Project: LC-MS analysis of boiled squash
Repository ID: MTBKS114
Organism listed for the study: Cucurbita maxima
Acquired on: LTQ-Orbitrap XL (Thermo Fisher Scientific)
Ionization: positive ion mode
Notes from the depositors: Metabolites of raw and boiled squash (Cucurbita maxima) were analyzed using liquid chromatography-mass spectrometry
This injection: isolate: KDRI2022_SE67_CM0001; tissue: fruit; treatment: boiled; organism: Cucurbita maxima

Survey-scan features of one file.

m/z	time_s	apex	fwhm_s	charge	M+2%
617.420	2991	1.1e5	27	1	-
376.027	2991	9.4e4	17	-	-
235.186	2994	4.2e5	21	-	-
376.030	3000	8.9e4	12	-	-
655.397	3001	3.8e5	23	-	-
599.409	3001	3.7e5	32	-	-
641.409	3001	1.5e5	36	-	-
615.404	3001	1.2e5	21	1	-
235.197	3001	8.3e4	21	-	-
309.984	3001	6.9e4	18	-	-
235.189	3003	1.3e5	17	-	-
534.936	3003	8.3e4	18	-	-
429.318	3004	9.7e4	21	-	-
399.065	3004	8.5e4	14	-	-
337.144	3004	6.6e4	12	-	-
656.400	3006	1.5e5	24	-	-
600.413	3006	1.5e5	30	1	-
380.041	3006	1.2e5	56	-	-
310.310	3006	1.1e5	26	-	-
359.125	3006	9.0e4	11	-	-
607.412	3006	7.4e4	24	1	-
235.175	3007	3.4e5	45	-	-
729.447	3007	3.1e5	322	-	-
124.087	3007	1.6e5	323	-	-
235.169	3007	1.4e5	21	-	-
581.399	3007	7.0e4	29	1	-
376.026	3009	1.1e5	50	-	-
385.292	3013	8.2e4	42	1	-
378.044	3018	2.1e5	9	-	-
350.266	3018	1.5e5	12	1	-
235.175	3020	3.6e5	59	-	-
235.169	3021	1.3e5	42	1	-
341.266	3021	8.6e4	17	1	-
623.407	3024	4.7e5	27	1	9
235.191	3024	1.4e5	59	-	-
512.416	3024	7.6e4	14	-	-
409.274	3027	1.1e5	12	1	-
517.371	3027	6.4e4	14	-	-
583.415	3029	1.4e5	29	1	-
589.483	3032	1.2e5	29	-	-
235.185	3033	4.5e5	26	-	-
235.187	3033	2.5e5	18	-	-
376.048	3033	1.5e5	26	1	48
693.418	3033	8.1e4	26	1	-
468.389	3036	8.7e4	11	-	-
473.345	3038	1.2e5	12	1	-
935.571	3039	3.6e5	30	-	-
930.615	3039	1.1e5	27	-	-
184.112	3039	8.9e4	332	-	-
1267.208	3039	7.0e4	29	-	-
413.266	3041	3.5e5	26	1	-
999.558	3041	6.0e4	27	1	-
441.300	3044	6.3e4	9	-	-
936.574	3045	1.9e5	26	-	-
619.437	3045	9.3e4	9	1	-
429.318	3047	2.0e5	9	1	-
618.428	3047	9.1e4	11	-	-
424.363	3047	7.5e4	11	1	-
931.619	3047	6.2e4	26	-	-
908.538	3048	1.7e5	122	-	-
1123.642	3048	8.1e4	20	-	-
378.025	3054	6.9e4	15	-	-
380.337	3056	8.3e4	11	1	-
907.535	3057	2.9e5	108	-	-
235.169	3057	9.5e4	18	1	-
495.300	3057	6.6e4	18	1	-
385.292	3059	2.7e5	12	1	-
821.908	3059	2.6e5	204	-	-
235.169	3059	9.8e4	21	-	-
658.510	3059	9.3e4	15	1	-
663.465	3059	8.8e4	15	1	-
1003.244	3059	6.2e4	65	-	-
1080.887	3060	7.9e4	48	-	-
383.032	3060	7.6e4	352	-	-
553.595	3060	7.0e4	77	-	-
235.193	3062	1.2e5	12	1	-
1163.644	3062	7.2e4	90	1	-
378.021	3062	6.6e4	26	-	-
821.406	3063	3.2e5	221	1	-
378.043	3063	2.1e5	14	-	-
235.172	3063	1.5e5	9	-	-
341.266	3065	3.1e5	14	1	-
344.316	3068	1.1e5	14	1	-
366.298	3068	7.5e4	15	1	-
1164.146	3071	9.6e4	136	-	-
1099.639	3071	9.3e4	27	1	22
1126.688	3072	5.4e5	215	-	-
429.261	3072	7.3e4	14	-	-
235.186	3074	4.2e5	26	-	-
235.175	3074	3.1e5	30	-	-
376.048	3074	1.4e5	24	1	-
917.721	3074	1.1e5	75	-	-
376.028	3074	1.0e5	65	-	-
553.261	3074	8.4e4	51	-	-
609.301	3074	7.3e4	50	1	-
609.258	3074	6.1e4	104	1	-
575.413	3077	2.1e5	20	-	-
235.187	3077	1.8e5	20	-	-
601.425	3077	1.2e5	14	1	-
619.437	3078	2.6e5	15	1	9
618.428	3078	2.1e5	15	-	-
309.985	3080	7.4e4	9	-	-
376.047	3083	1.5e5	20	-	-
378.045	3083	1.3e5	38	-	-
578.420	3084	1.1e5	12	1	-
693.528	3084	1.0e5	89	1	-
918.724	3084	8.0e4	78	-	-
235.197	3084	7.4e4	51	-	-
915.705	3084	7.0e4	63	-	-
235.165	3084	6.6e4	9	-	-
839.495	3084	6.2e4	66	1	-
1253.532	3086	1.5e5	65	1	-
1080.553	3086	8.7e4	20	1	-
532.390	3086	7.8e4	18	-	-
1035.664	3086	6.5e4	66	1	-
235.176	3090	2.3e5	9	-	-
702.214	3093	2.6e5	21	1	28
667.176	3095	6.6e4	21	1	-
707.169	3096	1.3e5	21	1	-
723.379	3096	6.2e4	78	-	-
649.360	3099	1.3e5	68	1	-
353.121	3101	1.5e5	12	-	-
767.156	3102	4.1e5	12	1	74
771.149	3102	8.8e4	11	-	-
378.021	3102	7.3e4	9	-	-
427.245	3104	1.5e5	11	1	-
469.331	3104	1.2e5	14	1	-
263.237	3104	7.1e4	14	-	-
235.174	3105	3.9e5	12	-	-
235.187	3105	3.2e5	15	-	-
614.484	3105	1.8e5	48	-	-
378.049	3105	1.0e5	15	-	-
609.257	3105	8.2e4	37	-	-
609.305	3105	6.5e4	24	-	-
1316.742	3105	6.2e4	124	-	-
443.334	3107	5.4e5	18	1	-
438.379	3107	3.1e5	16	1	-
601.425	3107	2.0e5	19	1	-
629.273	3107	1.9e5	16	1	-
618.428	3107	1.7e5	19	1	-
1140.656	3107	1.5e5	106	-	-
1281.720	3107	9.8e4	52	-	-
375.268	3107	7.6e4	10	1	-
1123.643	3107	7.0e4	18	-	-
977.560	3108	8.9e4	49	1	-
447.287	3111	5.0e5	40	1	-
570.457	3111	3.1e5	24	1	-
1139.652	3111	2.4e5	142	-	-
235.171	3111	8.1e4	9	-	-
466.410	3111	7.5e4	52	-	-
1494.830	3111	6.4e4	127	-	-
377.326	3116	1.3e5	18	1	-
489.279	3116	1.2e5	34	2	-
235.168	3116	1.1e5	67	-	-
378.022	3116	6.8e4	16	1	53
1215.566	3116	6.5e4	22	-	-
759.541	3117	1.4e5	31	-	-
376.048	3117	1.1e5	36	-	-
470.363	3117	1.0e5	16	-	-
1102.700	3119	4.6e5	1117	-	-
777.551	3119	3.7e5	31	-	-
425.305	3119	2.2e5	22	1	-
1034.582	3119	1.4e5	24	1	-
598.491	3119	8.8e4	28	-	-
422.384	3120	1.3e5	18	1	-
337.274	3120	1.1e5	28	1	-
964.596	3120	1.1e5	49	-	-
800.336	3120	8.8e4	22	1	94
1315.739	3120	8.6e4	118	-	-
659.478	3120	8.2e4	23	1	-
886.556	3123	4.3e5	133	-	-
531.387	3123	2.4e5	16	-	-
1033.579	3123	2.2e5	21	-	-
597.488	3123	1.9e5	30	-	-
939.604	3123	1.2e5	28	1	-
760.544	3123	8.1e4	27	1	-
853.478	3123	6.2e4	15	-	-
526.431	3124	3.2e5	18	1	-
778.555	3124	1.7e5	31	1	-
656.525	3124	1.4e5	31	1	-
335.258	3124	1.2e5	28	-	-
350.326	3124	1.1e5	18	-	-
984.662	3124	9.4e4	40	1	27
959.640	3124	6.1e4	42	-	-
235.163	3124	6.1e4	33	-	-
1316.633	3124	6.1e4	36	1	43
235.175	3126	3.0e5	27	-	-
393.279	3129	1.8e5	12	1	-
887.559	3132	1.3e5	130	-	-
309.004	3132	1.0e5	382	-	-
378.358	3132	8.9e4	18	-	-
1314.636	3132	6.0e4	34	-	-
1279.714	3133	3.4e5	54	2	-
487.360	3133	3.3e5	49	1	-
579.270	3133	9.0e4	141	-	-
1493.827	3133	7.3e4	123	-	-
1044.646	3133	6.6e4	51	-	-
482.405	3135	3.4e5	19	1	-
1253.532	3135	1.3e5	68	-	-
1127.690	3135	9.7e4	192	-	-
